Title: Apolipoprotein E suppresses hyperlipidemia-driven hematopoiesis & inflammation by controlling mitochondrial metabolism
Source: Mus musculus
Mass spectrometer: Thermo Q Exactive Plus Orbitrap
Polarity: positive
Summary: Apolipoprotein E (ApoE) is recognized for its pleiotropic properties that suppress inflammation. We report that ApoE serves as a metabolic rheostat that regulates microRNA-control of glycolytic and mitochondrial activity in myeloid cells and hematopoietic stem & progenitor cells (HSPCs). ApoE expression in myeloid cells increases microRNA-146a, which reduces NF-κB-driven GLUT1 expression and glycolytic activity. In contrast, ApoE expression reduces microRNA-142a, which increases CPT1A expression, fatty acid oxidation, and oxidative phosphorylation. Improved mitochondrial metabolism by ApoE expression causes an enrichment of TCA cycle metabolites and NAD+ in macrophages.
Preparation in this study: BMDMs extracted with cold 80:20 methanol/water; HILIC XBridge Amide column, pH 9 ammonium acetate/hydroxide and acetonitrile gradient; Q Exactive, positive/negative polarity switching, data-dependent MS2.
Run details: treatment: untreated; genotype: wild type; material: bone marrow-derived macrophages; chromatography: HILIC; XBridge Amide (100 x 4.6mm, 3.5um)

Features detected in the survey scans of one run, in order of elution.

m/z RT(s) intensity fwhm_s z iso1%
166.051 483 1.8e5 23 - -
126.055 483 1.6e5 65 - -
240.027 483 1.3e5 18 - -
86.060 483 1.3e5 15 - -
114.091 483 1.3e5 50 - -
215.983 483 1.2e5 17 - -
292.190 483 1.2e5 12 - -
112.112 483 1.1e5 10 - -
334.222 483 1.0e5 8 - -
100.112 483 9.6e4 42 - -
139.018 483 9.1e4 15 - -
232.914 483 7.2e4 8 - -
236.164 485 1.3e6 10 - -
200.023 485 9.9e5 22 1 8
118.090 485 9.8e5 17 - -
118.081 485 7.8e5 7 - -
258.170 485 7.0e5 10 - -
206.077 485 4.9e5 20 - -
162.112 485 4.5e5 20 - -
118.080 485 4.3e5 13 - -
225.072 485 3.4e5 20 - -
118.100 485 2.1e5 7 - -
150.063 485 1.9e5 17 - -
125.071 485 1.7e5 50 - -
150.112 485 1.5e5 22 - -
239.069 485 1.3e5 8 - -
197.960 485 1.2e5 15 - -
147.162 485 1.1e5 10 - -
175.001 485 8.0e4 35 - -
203.223 485 6.9e4 8 - -
152.054 487 1.4e6 18 - -
241.049 487 1.3e6 22 1 8
199.001 487 1.1e6 40 - -
95.060 487 9.8e5 75 - -
264.159 487 7.0e5 10 1 23
140.002 487 5.6e5 40 - -
98.919 487 5.0e5 40 - -
200.997 487 4.5e5 35 - -
104.053 487 4.2e5 17 - -
199.039 487 4.0e5 22 - -
121.974 487 2.1e5 33 - -
246.206 487 2.1e5 18 - -
184.045 487 2.0e5 17 - -
162.076 487 2.0e5 18 - -
213.934 487 1.8e5 18 - -
170.854 487 1.8e5 18 - -
118.075 487 1.7e5 8 - -
137.948 487 1.6e5 38 - -
76.039 487 1.4e5 94 - -
118.051 487 1.4e5 12 - -
194.022 487 1.3e5 7 - -
118.686 487 1.2e5 17 - -
206.027 487 1.1e5 27 - -
238.987 487 1.1e5 17 - -
260.044 487 1.0e5 17 - -
172.851 487 9.6e4 37 - -
254.961 487 9.0e4 12 - -
342.238 487 8.3e4 10 - -
111.092 487 8.3e4 32 - -
144.048 488 1.5e6 12 - -
139.050 488 1.4e6 12 - -
247.166 488 7.6e5 40 - -
222.005 488 6.3e5 32 - -
80.948 488 5.5e5 33 - -
118.094 488 1.9e5 18 - -
283.122 488 1.5e5 10 - -
267.127 488 1.3e5 25 - -
180.978 488 1.2e5 10 - -
165.013 488 1.2e5 15 - -
209.996 488 1.1e5 12 - -
117.490 488 1.1e5 18 - -
506.277 488 1.0e5 33 - -
262.201 488 1.0e5 13 - -
150.050 488 9.9e4 13 - -
190.144 488 8.8e4 38 - -
124.024 488 8.8e4 33 - -
280.190 488 8.4e4 8 - -
66.277 488 8.1e4 8 - -
228.232 488 6.2e4 20 - -
118.091 490 1.2e6 20 - -
118.081 490 1.1e6 10 - -
250.180 490 9.0e5 10 1 21
207.159 490 4.6e5 73 - -
278.175 490 3.8e5 10 - -
118.093 490 3.8e5 12 - -
266.109 490 3.5e5 13 - -
118.129 490 3.2e5 17 - -
265.100 490 2.6e5 10 - -
265.097 490 2.4e5 13 - -
170.129 490 2.4e5 23 - -
382.216 490 2.3e5 7 - -
199.108 490 1.6e5 77 - -
118.220 490 1.6e5 12 - -
120.055 490 1.2e5 50 - -
454.220 490 1.1e5 8 - -
217.104 490 8.7e4 27 - -
127.123 490 8.4e4 28 - -
121.039 490 7.3e4 18 - -
111.055 490 6.8e4 7 - -
158.012 490 6.2e4 13 - -
118.082 492 1.3e6 13 - -
328.138 492 7.5e5 20 1 15
202.180 492 6.5e5 42 1 12
257.147 492 5.2e5 7 - -
118.071 492 3.5e5 13 - -
118.130 492 3.0e5 20 - -
118.077 492 2.9e5 13 - -
118.101 492 2.8e5 12 - -
118.044 492 2.6e5 13 - -
187.126 492 1.7e5 50 - -
263.244 492 1.6e5 8 - -
118.096 492 1.6e5 13 - -
239.150 492 1.6e5 12 - -
440.148 492 1.6e5 15 - -
346.331 492 1.4e5 27 - -
294.172 492 1.3e5 33 - -
246.784 492 1.0e5 32 - -
405.209 492 9.4e4 30 - -
341.181 492 8.9e4 10 - -
392.245 492 7.0e4 28 - -
116.071 493 1.3e6 45 - -
194.117 493 1.0e6 38 - -
101.071 493 8.1e5 40 - -
178.086 493 6.7e5 15 1 14
124.087 493 3.5e5 35 - -
166.107 493 1.5e5 12 - -
108.068 493 1.2e5 60 - -
144.138 493 9.7e4 15 - -
123.971 493 9.1e4 15 - -
279.191 493 9.1e4 10 - -
83.058 495 8.2e4 22 - -
221.186 497 5.8e5 7 - -
202.155 497 3.3e5 7 - -
118.102 497 2.0e5 17 - -
148.114 497 1.4e5 7 - -
134.112 497 1.2e5 15 - -
256.175 497 7.6e4 10 - -
153.090 498 2.8e5 5 - -
186.995 498 1.7e5 28 - -
134.123 498 1.1e5 10 - -
84.081 498 8.7e4 52 - -
104.992 500 1.0e6 32 - -
219.185 500 4.1e5 35 - -
146.019 500 3.4e5 32 - -
257.078 500 2.2e5 15 - -
266.175 500 1.4e5 20 - -
157.097 500 9.2e4 17 - -
110.071 500 8.4e4 15 - -
180.087 500 7.8e4 15 - -
324.158 500 7.3e4 12 - -
177.135 502 9.1e5 12 - -
60.045 502 8.0e5 73 - -
258.170 502 5.5e5 12 - -
351.157 502 1.2e5 17 - -
184.088 502 1.1e5 13 - -
118.065 502 9.1e4 20 - -
204.111 503 9.5e5 12 - -
205.120 503 4.8e5 7 - -
204.108 503 3.9e5 13 - -
60.056 503 3.3e5 8 - -
204.158 503 2.1e5 13 - -
182.088 503 1.8e5 17 - -
265.126 503 1.5e5 7 - -
224.088 503 1.5e5 38 - -
320.064 503 1.1e5 12 - -
186.112 503 8.2e4 13 - -
120.065 503 6.7e4 15 - -
204.131 505 9.7e5 13 1 17
148.097 505 7.5e5 15 - -
123.055 505 6.1e5 70 - -
129.138 505 5.2e5 17 - -
183.061 505 3.5e5 42 - -
204.023 505 3.0e5 13 - -
402.212 505 2.9e5 8 - -
182.089 505 2.8e5 17 - -
226.044 505 2.0e5 12 - -
195.122 505 1.6e5 43 - -
240.065 505 1.6e5 13 - -
279.038 505 1.4e5 12 - -
245.124 505 1.2e5 17 - -
115.087 505 1.2e5 47 - -
301.186 505 1.2e5 15 - -
422.194 505 1.0e5 15 - -
171.084 505 9.9e4 8 - -
77.071 505 9.0e4 20 - -
147.162 505 8.7e4 8 - -
200.004 505 8.6e4 13 - -
121.065 505 8.4e4 12 - -
181.997 505 7.7e4 10 - -
114.055 505 7.3e4 18 - -
182.053 505 6.8e4 10 - -
204.113 507 1.6e6 13 - -
138.055 507 7.8e5 12 - -
204.136 507 6.0e5 12 - -
224.185 507 5.0e5 73 - -
199.999 507 4.6e5 38 - -
204.221 507 3.4e5 13 - -
182.073 507 3.4e5 17 - -
204.090 507 2.4e5 13 - -
359.124 507 1.6e5 12 - -
